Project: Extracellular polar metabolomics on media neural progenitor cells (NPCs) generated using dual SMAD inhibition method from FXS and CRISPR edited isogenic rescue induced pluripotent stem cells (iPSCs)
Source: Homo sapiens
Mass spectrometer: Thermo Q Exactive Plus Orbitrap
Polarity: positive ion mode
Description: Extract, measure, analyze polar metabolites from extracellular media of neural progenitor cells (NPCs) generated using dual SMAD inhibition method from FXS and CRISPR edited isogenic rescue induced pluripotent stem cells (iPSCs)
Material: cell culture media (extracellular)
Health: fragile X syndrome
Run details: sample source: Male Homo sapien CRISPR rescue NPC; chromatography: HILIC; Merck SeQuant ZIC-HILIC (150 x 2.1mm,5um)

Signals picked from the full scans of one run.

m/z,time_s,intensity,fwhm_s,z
224.139,44,7.3e4,24,-
225.131,44,7.2e4,19,-
182.048,44,7.0e4,30,-
215.081,44,6.9e4,11,-
203.102,46,9.7e4,94,-
195.106,46,9.4e4,41,-
89.071,46,8.3e4,50,-
173.071,46,6.5e4,20,-
268.060,47,1.1e5,19,-
248.169,47,8.4e4,86,-
268.073,47,8.4e4,21,-
284.331,47,8.3e4,27,-
300.201,47,7.7e4,16,-
170.097,47,5.8e4,13,-
282.119,49,1.0e5,20,-
216.066,49,9.6e4,20,-
400.244,49,7.5e4,43,-
497.235,49,7.4e4,20,-
216.123,49,7.0e4,23,-
82.066,49,6.3e4,11,-
222.112,50,1.4e5,14,-
196.080,50,8.7e4,34,-
278.247,50,8.3e4,41,-
72.045,50,7.5e4,13,-
160.061,51,1.0e5,66,-
100.051,51,8.1e4,33,-
164.056,53,8.8e4,54,-
97.992,53,8.6e4,13,-
267.964,53,8.1e4,23,-
200.111,53,6.4e4,14,-
211.180,53,6.3e4,6,-
221.128,54,8.4e4,14,-
247.107,54,8.1e4,14,-
251.054,54,7.8e4,24,-
220.097,56,9.9e4,43,-
149.128,56,9.5e4,98,-
206.129,56,9.1e4,37,-
213.160,56,8.3e4,26,-
168.076,56,8.1e4,33,-
118.065,56,7.9e4,48,-
206.067,56,7.9e4,27,-
91.095,56,7.0e4,20,-
111.057,56,7.0e4,23,-
268.245,56,6.7e4,9,-
140.070,57,3.6e5,20,-
158.100,57,1.2e5,30,-
120.102,57,1.0e5,61,-
180.088,57,9.6e4,44,-
157.170,57,8.3e4,23,-
238.107,57,7.8e4,37,-
232.108,57,7.5e4,26,-
228.086,57,7.3e4,13,-
176.875,57,7.2e4,21,-
136.112,57,5.6e4,11,-
154.072,59,1.6e5,58,-
268.149,60,1.2e5,19,-
268.131,60,1.0e5,11,-
249.123,60,9.1e4,21,-
119.049,60,7.4e4,19,-
91.055,61,2.8e5,11,-
228.123,61,9.7e4,41,-
180.077,61,8.1e4,9,-
201.087,61,7.4e4,21,-
192.102,61,6.9e4,9,-
154.050,63,1.1e5,96,-
255.133,63,9.4e4,24,-
152.107,63,9.3e4,7,-
128.118,63,6.6e4,37,-
111.064,64,1.2e5,17,-
283.175,64,7.8e4,31,-
125.084,64,5.5e4,13,-
97.048,66,5.2e4,9,-
136.056,67,1.8e5,7,-
253.118,67,1.1e5,101,-
219.076,67,1.0e5,11,-
383.217,67,9.8e4,90,-
150.055,67,9.6e4,63,-
260.112,67,9.5e4,43,-
210.076,67,8.7e4,41,-
182.100,67,7.1e4,9,-
209.013,67,6.2e4,7,-
150.112,69,8.5e4,26,-
497.235,69,8.2e4,19,-
254.102,69,7.3e4,16,-
211.180,69,6.8e4,9,-
155.154,70,1.3e5,78,-
151.123,70,9.9e4,30,-
453.209,70,8.6e4,17,-
157.170,70,8.2e4,21,-
180.088,70,7.8e4,11,-
432.280,70,7.0e4,19,-
170.100,70,6.2e4,10,-
91.095,70,6.1e4,24,-
160.076,70,5.6e4,11,-
137.071,71,3.7e5,21,-
192.175,71,1.3e5,46,-
119.085,71,9.7e4,51,-
174.112,71,8.1e4,20,-
479.191,71,8.0e4,26,-
405.199,71,7.7e4,61,-
